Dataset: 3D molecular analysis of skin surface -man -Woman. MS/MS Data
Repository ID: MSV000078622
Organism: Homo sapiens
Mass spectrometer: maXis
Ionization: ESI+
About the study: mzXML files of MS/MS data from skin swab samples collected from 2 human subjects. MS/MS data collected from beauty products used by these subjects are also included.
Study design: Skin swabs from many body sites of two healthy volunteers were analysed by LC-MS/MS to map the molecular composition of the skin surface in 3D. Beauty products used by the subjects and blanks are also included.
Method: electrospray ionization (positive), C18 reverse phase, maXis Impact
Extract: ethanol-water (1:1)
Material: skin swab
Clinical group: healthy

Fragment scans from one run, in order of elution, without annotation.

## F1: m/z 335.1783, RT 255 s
103.0552	35
111.8464	33
115.0517	41
131.0865	40
167.0692	36
197.0800	34
205.1208	37
238.1418	35
249.1106	36
261.1587	35
274.0873	35
313.0864	33
317.2062	40
335.1818	100

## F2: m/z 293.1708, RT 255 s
107.0822	25
142.1176	23
184.9911	24
191.1487	26
199.1081	26
205.0496	31
209.1158	28
211.9438	23
227.0630	24
229.0618	22
231.1299	26
235.1413	28
275.1197	24
293.1681	100

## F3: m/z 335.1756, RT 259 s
111.0815	93
111.1150	100
146.8953	72
171.1143	90
193.8519	84
197.0016	62
204.1782	69
228.9984	93
278.2048	64
297.2742	80
324.6937	62
333.1671	62
333.1930	59
333.2201	66

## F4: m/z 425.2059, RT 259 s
94.1151	26
123.0442	27
149.8579	31
164.0447	25
225.1054	26
225.1295	30
253.0890	25
277.1899	27
290.0605	29
355.3346	25
367.2091	27
377.2427	32
423.2602	31
425.2115	100

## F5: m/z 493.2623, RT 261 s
230.1382	54
251.1622	70
251.2005	57
267.1583	74
272.1102	50
295.1844	61
305.1553	66
306.1100	50
396.1016	66
435.2328	62
475.2614	57
479.5528	50
491.2592	85
493.2651	100

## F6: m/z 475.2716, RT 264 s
141.0872	99
149.0962	60
163.0824	69
165.9442	64
183.1008	64
208.0585	67
217.1620	60
295.1947	65
337.2029	64
416.1593	60
433.1137	78
458.2122	62
466.2010	60
475.2673	100

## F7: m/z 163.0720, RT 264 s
95.9038	18
100.9605	40
103.0531	6
105.0334	100
117.9561	28
134.0979	43
137.8530	52

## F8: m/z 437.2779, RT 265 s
133.0995	88
156.0583	72
159.1843	69
212.0771	78
223.1005	72
249.1451	73
251.1523	80
279.1553	83
293.1740	80
323.1393	75
326.0007	83
377.1154	69
381.2740	72
435.2660	100

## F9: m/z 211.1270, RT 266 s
95.0501	18
111.0417	22
119.0829	19
135.1278	28
137.1016	23
149.0599	18
150.0603	14
155.1100	20
173.1250	25
175.1526	18
199.0688	15
208.8404	20
209.0763	18
211.1303	100

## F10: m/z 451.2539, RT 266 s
155.9888	43
182.0763	41
193.0908	40
203.1416	41
256.0600	43
261.1779	42
279.6943	45
287.1023	38
336.1917	37
430.1146	42
432.0337	41
439.1494	40
449.2553	100
449.2894	37

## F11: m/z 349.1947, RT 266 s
95.0501	27
99.0775	23
136.0015	30
190.1373	23
208.1191	23
235.1322	23
239.0857	30
291.1160	24
291.1601	24
299.9606	22
307.2641	28
308.2732	25
329.3261	23
349.1939	100

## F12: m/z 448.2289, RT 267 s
154.1052	64
195.0872	86
225.0935	58
257.0610	61
313.2026	58
332.0588	60
347.1844	62
362.9388	60
368.1903	61
392.1311	70
417.1389	65
418.3227	69
431.2545	100
437.7325	82

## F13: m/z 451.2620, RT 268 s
98.9665	13
158.1162	13
170.0147	15
205.9253	13
261.1058	31
265.1055	13
279.3414	14
326.2090	14
335.1859	30
393.2297	14
425.1687	19
431.2722	19
449.2502	58
451.2667	100

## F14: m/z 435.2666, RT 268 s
153.0913	20
181.0463	21
250.1701	24
261.1006	24
261.1230	25
279.1684	23
281.1539	20
301.0161	21
311.1768	23
417.2605	21
423.4304	21
433.2208	37
433.2541	28
435.2726	100

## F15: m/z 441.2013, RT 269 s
95.9641	93
125.9890	85
138.0538	70
149.0621	70
183.1007	70
193.0490	93
218.1073	81
225.1084	73
277.1167	83
301.7414	78
322.1520	81
384.2016	78
401.1720	76
405.2805	100

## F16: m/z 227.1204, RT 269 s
77.0791	88
78.9867	85
105.0711	68
125.1683	82
135.0073	60
167.0664	77
168.1512	100
170.9241	73
189.0189	62
189.1311	67
196.0360	75
208.1617	78
210.1623	73
225.1144	78

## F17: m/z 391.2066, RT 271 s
125.0973	37
136.0480	24
149.0187	34
195.1040	35
210.0272	26
291.1568	27
331.1927	30
345.0702	37
346.2210	30
371.1913	29
373.2066	25
387.7177	29
389.1951	54
391.2113	100

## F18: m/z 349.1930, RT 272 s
117.0695	67
135.1164	67
158.9786	59
185.1158	81
195.1041	62
234.1019	88
247.1169	72
255.1755	74
266.0513	67
286.1018	81
290.1695	76
291.1705	66
304.2123	71
347.1867	100

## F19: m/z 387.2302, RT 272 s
153.0976	21
180.0010	26
199.1279	28
231.0787	23
309.0988	22
312.3475	26
325.1284	34
340.1191	26
346.0763	22
349.1530	33
369.2272	34
371.2121	27
372.2091	24
387.2335	100

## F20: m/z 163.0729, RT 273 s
91.0510	4
101.0265	16
105.0344	100
120.9689	11
142.9896	14
143.9646	12

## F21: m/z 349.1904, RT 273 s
127.0795	52
134.0702	69
149.0962	65
168.1100	83
173.1118	71
177.0886	57
184.9828	66
209.1337	52
213.1437	54
251.2006	78
291.1531	52
292.1524	68
293.1909	71
347.1724	100

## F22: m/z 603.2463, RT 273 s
261.1103	17
289.1223	13
297.0923	14
331.1162	14
349.0186	14
363.1698	12
365.1388	100
365.1960	12
366.1337	20
386.1277	13
521.2849	13
550.2973	16
572.1698	15
592.2191	12

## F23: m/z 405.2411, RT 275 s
125.0993	14
126.0963	10
171.1052	11
193.0435	8
195.0341	7
245.1357	19
338.0988	9
351.1745	7
369.2284	9
369.2358	10
369.8567	8
370.2264	17
387.2375	100
388.2362	23

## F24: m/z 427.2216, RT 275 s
131.0453	55
165.0709	57
167.0690	62
216.0839	61
218.0515	74
223.1478	57
225.1144	57
233.1522	57
247.2101	57
248.9657	65
285.2030	63
324.0769	61
425.2417	57
425.2516	100

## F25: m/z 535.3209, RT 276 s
97.0335	27
183.1006	29
198.0335	25
279.1248	25
294.1694	25
297.0542	34
307.1972	33
333.2124	25
361.1354	25
380.2131	26
434.2738	25
533.2672	36
533.3105	62
535.3281	100

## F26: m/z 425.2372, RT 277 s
105.0609	72
133.0993	100
157.0667	81
217.0797	67
245.1303	67
253.1758	74
275.1257	85
312.1111	68
343.1679	80
349.1930	74
380.1783	68
408.2430	91
423.2179	94
423.2570	76

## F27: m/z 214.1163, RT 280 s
98.0716	77
121.0740	81
135.1207	94
167.0613	79
173.9979	60
177.1283	74
195.0786	79
195.1537	94
196.1476	98
197.0210	100

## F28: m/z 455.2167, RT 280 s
181.0516	60
211.0925	59
223.1300	68
261.1114	100
265.1471	60
267.1556	62
274.1100	63
304.1630	60
307.1521	58
364.1451	81
383.9170	74
450.8500	67
453.2318	78
453.2816	86

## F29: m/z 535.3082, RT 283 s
135.0745	92
195.0648	61
231.1357	50
245.1336	52
256.1266	55
259.1680	100
277.1712	49
307.1661	62
319.1278	48
319.1620	48
486.0516	51
517.3070	74
533.0610	51
533.3017	88

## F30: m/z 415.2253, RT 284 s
143.1062	71
155.1049	62
227.1269	100
227.1498	65
255.1656	76
259.1168	62
261.1230	63
286.0812	62
344.9515	62
392.4304	68
397.2060	73
402.0260	79
413.2372	75
413.2655	76

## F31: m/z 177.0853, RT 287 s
84.0482	71
125.0591	75
132.0062	81
135.0535	65
136.8893	46
143.0894	98
154.9882	62
155.0328	87
156.0704	90
157.0990	75
158.0009	87
159.9760	62
170.0638	100
172.9492	98

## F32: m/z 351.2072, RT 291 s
101.9468	71
151.0028	76
171.0336	66
196.1728	72
251.1281	67
255.2770	100
267.0876	74
285.1227	97
294.1324	69
307.0721	95
319.1872	69
328.7014	74
335.2288	69
349.2655	78

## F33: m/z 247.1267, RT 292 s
91.0339	13
135.0524	43
138.0234	16
172.0657	23
190.1068	23
194.0208	15
209.1536	16
211.1358	13
221.0714	16
221.1661	19
238.0401	16
245.0965	15
245.1178	20
247.1300	100

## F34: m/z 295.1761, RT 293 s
127.1534	47
147.1172	59
205.1632	48
208.0785	46
229.9932	45
233.1856	52
240.0896	65
249.0755	46
255.2353	45
257.2457	59
265.2817	45
291.1969	47
293.1463	56
293.1821	100

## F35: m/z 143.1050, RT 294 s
104.0047	14
104.9221	8
125.9800	27
131.9604	28
143.1045	100

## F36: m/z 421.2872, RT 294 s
107.0469	20
123.0462	21
169.1074	30
211.1096	19
221.0387	23
245.0709	19
250.1729	21
265.0579	26
277.1133	20
295.7143	23
397.1788	24
419.2567	52
419.2671	55
421.2885	100

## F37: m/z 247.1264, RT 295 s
113.9058	98
114.9149	75
131.0863	88
135.0568	88
167.1230	100
175.1497	95
201.1209	75
203.0250	82
229.2151	90
245.0961	68
245.1397	90

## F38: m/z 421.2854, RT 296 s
103.0530	26
149.1010	27
179.9953	20
198.1653	29
250.1794	24
303.1433	27
313.1493	24
318.8882	25
320.0408	20
383.2036	24
406.1266	28
412.7030	30
419.2748	30
421.2857	100

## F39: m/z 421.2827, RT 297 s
91.9668	29
151.0370	34
182.9231	32
222.1560	41
223.1420	34
270.1374	35
275.1062	33
385.2676	35
387.7328	30
392.1977	35
398.1443	32
419.2289	49
419.2599	100
419.2719	67

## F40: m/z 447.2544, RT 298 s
183.1278	43
227.1286	42
241.1430	60
245.1368	81
295.2564	43
327.0868	41
347.1916	44
421.2544	46
429.0187	40
429.2043	46
429.2435	100
430.2529	75
443.9252	46
445.2258	49

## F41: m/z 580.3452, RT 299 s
119.0785	36
127.0750	38
209.1136	33
237.8991	54
289.1732	39
291.1395	32
397.1205	33
403.1602	38
535.0160	33
535.3660	39
577.3296	100
578.3204	43
578.3287	36
578.3833	36

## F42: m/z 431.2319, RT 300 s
143.1040	73
190.1593	84
230.1506	78
261.1104	86
277.1835	71
288.1048	73
292.7211	96
333.2095	100
339.1835	88
349.1937	71
365.1452	74
372.7183	78
375.2240	78
403.2644	86

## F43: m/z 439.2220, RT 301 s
166.0752	47
187.1523	69
218.0519	60
294.1189	47
303.0850	47
305.1779	52
360.1384	52
384.6746	51
402.1302	62
424.2094	56
436.2806	85
437.2121	47
437.2371	100
437.2661	48

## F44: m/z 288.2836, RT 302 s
106.0958	27
120.1058	30
135.0538	33
153.1702	42
197.1441	26
219.0875	28
219.1553	30
236.2382	27
254.2495	90
256.1873	26
265.0941	31
266.2133	28
271.1938	100
282.1661	30

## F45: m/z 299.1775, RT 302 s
96.1027	13
120.0666	15
129.0142	13
181.0651	13
183.1144	12
194.9287	14
217.0741	11
223.0708	12
240.2314	74
249.0728	12
260.1174	13
290.7967	14
297.1475	11
299.1819	100

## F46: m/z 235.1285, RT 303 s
82.9951	30
111.0416	44
135.0561	40
146.0474	36
153.0224	35
189.1697	35
199.1445	47
215.0292	31
217.1592	41
219.0845	39
233.0785	100
233.1115	38
233.1552	39
235.1319	91

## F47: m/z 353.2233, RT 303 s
97.0455	91
127.0773	71
162.0979	95
167.1056	80
171.1013	93
212.1002	73
242.1204	93
296.0230	84
301.1612	73
334.7589	73
350.2319	79
351.1311	100
351.1740	93
351.2120	86

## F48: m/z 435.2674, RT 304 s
163.1154	25
182.0787	31
197.1355	26
207.1092	23
231.0509	30
261.0810	28
309.1680	28
319.1974	27
376.2148	23
399.2568	26
415.2458	29
418.2536	23
433.2568	100
435.2694	64

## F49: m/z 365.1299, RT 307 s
114.9834	39
139.0802	46
177.0384	52
179.1100	32
261.1360	31
263.0081	38
263.0888	39
303.0605	38
333.2057	34
346.8543	32
347.2103	37
352.2051	33
363.1831	41
363.2109	100

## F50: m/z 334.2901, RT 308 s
120.9251	6
135.0768	6
185.1236	6
189.1149	8
194.9675	7
235.0648	6
241.1272	6
252.2490	7
255.2514	6
263.2565	8
281.2666	7
314.1541	7
316.2828	6
334.2943	100

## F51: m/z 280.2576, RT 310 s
123.0443	58
125.0633	41
139.0709	41
167.0770	56
175.1448	43
250.2528	36
251.0841	55
263.2342	36
278.1679	37
278.2446	100

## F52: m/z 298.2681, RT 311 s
121.1025	40
149.8628	28
167.1026	34
181.0870	28
237.1077	27
240.2318	34
250.2457	27
251.0114	32
263.2469	28
275.1360	34
279.2483	29
280.2592	100
281.2623	66
298.2675	29

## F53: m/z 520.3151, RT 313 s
109.0705	73
215.1283	86
223.1004	73
249.1700	86
291.1564	82
304.2256	80
354.1615	100
361.2606	77
375.1542	73
388.7249	82
458.2165	87
483.3043	86
489.4891	89
491.2168	79

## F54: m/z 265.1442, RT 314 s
107.0843	27
123.1040	28
125.1351	29
204.2324	28
217.0742	25
217.1241	31
234.0835	24
235.1139	27
248.0405	31
249.1828	25
263.1121	36
263.1582	25
263.2051	21
265.1411	100

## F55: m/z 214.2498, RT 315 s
101.9468	96
111.0815	98
143.9958	35
171.0961	70
194.0045	43
196.0892	22
198.0170	100

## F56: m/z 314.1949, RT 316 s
105.0345	71
107.0863	82
117.0650	95
139.0755	100
149.0598	89
183.0767	77
203.0593	88
215.0117	79
248.1251	71
248.2411	84
253.2522	73
280.2698	88
294.9146	80
296.1943	77

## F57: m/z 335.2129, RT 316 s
82.0928	25
132.9870	21
183.8504	24
202.8636	26
207.8033	24
215.0672	23
223.1214	23
234.2265	22
264.1325	25
276.1274	30
276.7197	24
316.2789	33
333.1796	38
333.2050	100

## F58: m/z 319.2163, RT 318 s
75.0069	70
123.1172	95
151.1105	85
195.0316	85
208.2282	62
227.0660	75
238.1326	75
261.9698	67
276.1043	75
277.2000	83
297.0685	73
298.2601	100
299.2778	62
317.7062	82

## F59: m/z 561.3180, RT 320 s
139.0754	39
213.1117	46
227.1284	28
231.1186	37
355.2118	58
357.2316	30
373.2238	86
387.2473	53
401.2108	45
415.2280	65
525.3199	70
526.3078	35
543.3176	100
550.2550	30

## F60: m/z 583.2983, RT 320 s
123.0817	70
125.1004	77
185.1181	67
281.1738	66
289.1086	62
325.1277	81
333.8342	63
337.1992	63
382.7129	82
455.8421	67
569.3036	63
577.7916	79
580.3286	100
581.2960	89
